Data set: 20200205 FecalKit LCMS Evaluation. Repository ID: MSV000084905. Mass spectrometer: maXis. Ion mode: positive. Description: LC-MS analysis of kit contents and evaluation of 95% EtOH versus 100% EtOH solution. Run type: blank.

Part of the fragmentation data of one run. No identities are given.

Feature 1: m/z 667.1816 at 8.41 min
118.9755 [25] 120.9877 [28] 136.9831 [88] 284.9975 [32] 341.0136 [35] 359.0165 [56] 391.2990 [48] 392.3028 [26] 429.0858 [94] 430.0873 [29] 431.0880 [26] 643.5915 [79] 644.5910 [100] 645.5982 [39]

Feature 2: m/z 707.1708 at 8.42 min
207.0108 [1] 223.0447 [1] 225.0457 [1] 283.0350 [1] 286.9935 [1] 357.0604 [2] 371.0936 [2] 372.0974 [2] 373.0938 [1] 374.0877 [1] 431.0830 [1] 447.1194 [1] 705.5329 [1] 707.1706 [100]

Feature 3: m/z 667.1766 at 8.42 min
120.9879 [33] 136.9852 [29] 221.0659 [21] 225.0282 [18] 341.0058 [27] 355.0616 [33] 359.0186 [34] 361.0208 [18] 391.3014 [23] 429.0824 [100] 430.0794 [24] 431.0791 [28] 643.5910 [48] 644.5900 [52]

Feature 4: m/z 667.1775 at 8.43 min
120.9890 [81] 136.9845 [61] 147.0440 [30] 341.0091 [29] 355.0593 [50] 359.0203 [35] 391.2961 [42] 429.0847 [88] 430.0854 [48] 431.0833 [33] 507.4179 [36] 643.5884 [100] 645.5923 [60] 665.5819 [35]

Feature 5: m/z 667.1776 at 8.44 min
120.9867 [37] 136.9834 [32] 341.0057 [29] 351.1662 [19] 355.0603 [23] 359.0154 [20] 360.0175 [24] 392.3012 [20] 429.0869 [54] 507.4081 [21] 643.5881 [100] 644.5912 [100] 645.5951 [39] 665.5700 [32]

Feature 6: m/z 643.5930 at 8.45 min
120.9873 [58] 121.9890 [10] 122.9834 [10] 123.0126 [7] 136.9851 [19] 152.9821 [10] 170.9940 [10] 178.9789 [16] 373.2853 [13] 391.2986 [15] 392.3080 [16] 559.4009 [9] 641.5054 [9] 643.5917 [100]

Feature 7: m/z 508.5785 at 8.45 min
80.9155 [4] 119.0631 [6] 123.0150 [5] 207.0551 [5] 223.0699 [5] 239.1613 [4] 251.1091 [5] 256.2849 [10] 261.1356 [6] 273.0947 [4] 284.3150 [5] 324.1700 [4] 473.1237 [4] 508.5784 [100]

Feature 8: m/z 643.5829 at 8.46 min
120.9877 [40] 121.9900 [8] 136.9840 [20] 152.9785 [25] 154.9755 [10] 170.9882 [8] 178.9790 [12] 180.9774 [8] 279.0853 [9] 365.1929 [8] 391.2931 [12] 392.2926 [11] 641.3121 [8] 643.5869 [100]

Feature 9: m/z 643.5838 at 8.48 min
119.9706 [9] 120.9873 [29] 121.9864 [6] 136.9841 [42] 152.9794 [13] 154.9980 [7] 170.9912 [7] 178.9799 [13] 263.0883 [6] 391.2956 [22] 587.4578 [6] 625.5727 [14] 641.5071 [7] 643.5873 [100]

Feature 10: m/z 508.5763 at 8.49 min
110.9818 [4] 111.0143 [3] 165.0307 [5] 176.0967 [3] 179.0472 [4] 193.0771 [5] 198.8421 [3] 251.0784 [3] 279.0725 [3] 344.2146 [3] 349.1889 [3] 506.4852 [4] 506.5461 [3] 508.5789 [100]

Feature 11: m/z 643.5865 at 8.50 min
118.9714 [6] 120.9875 [39] 121.9880 [8] 136.9830 [31] 137.9837 [6] 145.0363 [5] 170.9922 [7] 178.9846 [7] 327.1300 [4] 329.1437 [4] 373.2831 [8] 391.2915 [14] 640.4385 [6] 643.5880 [100]

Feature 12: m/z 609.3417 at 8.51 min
80.9144 [3] 162.9794 [3] 253.0218 [3] 289.2217 [4] 336.6982 [3] 349.1597 [4] 365.1594 [5] 371.0940 [3] 430.9449 [3] 449.2173 [3] 467.3115 [3] 607.3328 [10] 607.8163 [3] 609.3354 [100]

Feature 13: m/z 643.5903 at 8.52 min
120.9871 [53] 121.9918 [12] 122.9827 [14] 136.9838 [68] 152.9830 [34] 170.9942 [16] 178.9822 [22] 194.9798 [21] 265.0910 [11] 365.1917 [14] 373.2849 [14] 391.3011 [41] 392.2977 [22] 643.5918 [100]

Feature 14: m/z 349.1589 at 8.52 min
82.9826 [66] 153.0274 [62] 172.1012 [98] 190.1079 [79] 207.0429 [75] 211.0419 [100] 237.0986 [64] 261.1292 [68] 267.1241 [62] 268.2567 [94] 291.1584 [87] 304.1426 [62] 347.0933 [70] 347.1622 [77]

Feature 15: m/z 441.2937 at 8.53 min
123.0169 [20] 164.1270 [10] 164.9942 [10] 166.0388 [11] 167.0371 [8] 214.0766 [10] 227.1570 [9] 252.1146 [9] 275.0991 [12] 279.1055 [12] 422.9381 [13] 438.2074 [9] 439.2277 [50] 441.2935 [100]

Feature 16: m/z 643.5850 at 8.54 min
80.9163 [5] 118.9711 [9] 120.9879 [50] 136.9837 [26] 145.0392 [6] 152.9819 [20] 170.9901 [7] 178.9799 [14] 181.0609 [5] 391.2921 [11] 625.5823 [6] 640.4860 [5] 641.4982 [8] 643.5879 [100]

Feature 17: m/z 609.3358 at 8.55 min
85.0700 [3] 111.0904 [6] 201.0758 [4] 251.0744 [3] 253.0883 [6] 267.7952 [5] 354.1178 [3] 365.1532 [4] 365.1931 [3] 378.2341 [3] 574.5245 [3] 607.3238 [6] 607.5720 [3] 609.3386 [100]

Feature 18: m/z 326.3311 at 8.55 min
79.9930 [3] 83.0197 [4] 84.9977 [4] 112.0198 [3] 123.0123 [3] 123.0904 [3] 168.0524 [3] 181.0772 [3] 189.0020 [3] 193.0686 [3] 195.0415 [3] 225.0558 [4] 249.1425 [3] 326.3330 [100]

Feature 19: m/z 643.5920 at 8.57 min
118.9717 [11] 120.9879 [79] 121.9869 [14] 136.9840 [48] 152.9818 [21] 178.9823 [9] 238.0950 [7] 391.2995 [13] 392.2956 [7] 393.2974 [12] 626.5886 [11] 640.4422 [8] 641.3105 [14] 643.5837 [100]

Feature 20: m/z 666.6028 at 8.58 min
120.9863 [83] 133.0622 [9] 136.9832 [21] 152.9802 [9] 175.0931 [9] 179.0481 [8] 337.8687 [8] 391.2982 [26] 392.3017 [12] 429.0794 [9] 637.4767 [9] 643.5898 [100] 644.5923 [34] 645.5927 [28]

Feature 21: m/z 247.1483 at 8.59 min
124.0610 [100] 125.0625 [5] 148.0631 [10] 247.1508 [13]

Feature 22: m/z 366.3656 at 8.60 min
80.9160 [12] 81.0398 [12] 97.0341 [9] 122.0477 [9] 123.0144 [27] 193.0509 [9] 235.1145 [10] 256.2484 [11] 284.2810 [100] 285.2851 [14] 305.2003 [10] 348.2940 [9] 349.3474 [10] 366.3652 [93]

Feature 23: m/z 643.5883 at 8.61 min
120.9878 [67] 121.9885 [7] 136.9848 [18] 138.9821 [7] 152.9823 [6] 170.9935 [7] 178.9806 [7] 281.0856 [7] 297.1121 [6] 323.1274 [6] 391.3006 [16] 640.4489 [7] 640.9490 [14] 643.5886 [100]

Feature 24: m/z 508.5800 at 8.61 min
186.8634 [2] 189.0757 [2] 227.0711 [2] 249.0931 [2] 255.1108 [2] 256.2811 [3] 271.1330 [2] 284.3016 [2] 320.2754 [2] 344.7745 [2] 383.3166 [2] 423.8030 [2] 506.4594 [2] 508.5779 [100]

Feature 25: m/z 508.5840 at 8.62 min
80.9232 [2] 115.0472 [2] 123.0556 [3] 197.0567 [2] 237.0942 [3] 256.2824 [3] 261.0970 [2] 284.3127 [2] 285.3229 [2] 395.1660 [2] 445.3657 [2] 505.3810 [2] 506.5580 [2] 508.5791 [100]

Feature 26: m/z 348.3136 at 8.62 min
121.0195 [11] 121.0745 [10] 123.0200 [11] 148.9976 [11] 161.9981 [10] 162.8894 [10] 169.0596 [11] 184.8672 [12] 200.1333 [9] 211.0357 [13] 291.1125 [9] 330.0175 [12] 331.1270 [11] 348.3148 [100]

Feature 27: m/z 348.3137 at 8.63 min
99.0159 [7] 109.0311 [8] 111.0156 [8] 141.0420 [8] 189.1103 [8] 261.1498 [8] 275.0256 [8] 289.1012 [8] 291.1412 [13] 305.2075 [8] 326.1605 [9] 330.9711 [9] 346.1575 [11] 348.3160 [100]

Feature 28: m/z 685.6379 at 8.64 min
118.9707 [11] 120.9860 [15] 136.9838 [49] 138.9789 [15] 152.9818 [25] 154.9959 [15] 170.9923 [9] 391.2924 [11] 392.3057 [12] 407.2939 [100] 408.2971 [42] 409.2887 [15] 644.5976 [10] 683.5731 [18]

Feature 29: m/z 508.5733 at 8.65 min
123.0163 [3] 162.9825 [2] 256.2801 [2] 257.2820 [3] 284.3192 [2] 286.2961 [2] 317.1179 [2] 325.1268 [2] 337.1537 [2] 375.2916 [2] 385.0647 [2] 443.9680 [2] 506.5669 [3] 508.5789 [100]

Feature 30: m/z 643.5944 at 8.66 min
120.9881 [17] 121.9857 [4] 136.9830 [7] 152.9832 [7] 170.9975 [5] 194.9750 [10] 281.0905 [6] 365.1917 [4] 391.2993 [11] 392.3022 [7] 393.2934 [4] 641.3106 [9] 641.5145 [8] 643.5894 [100]
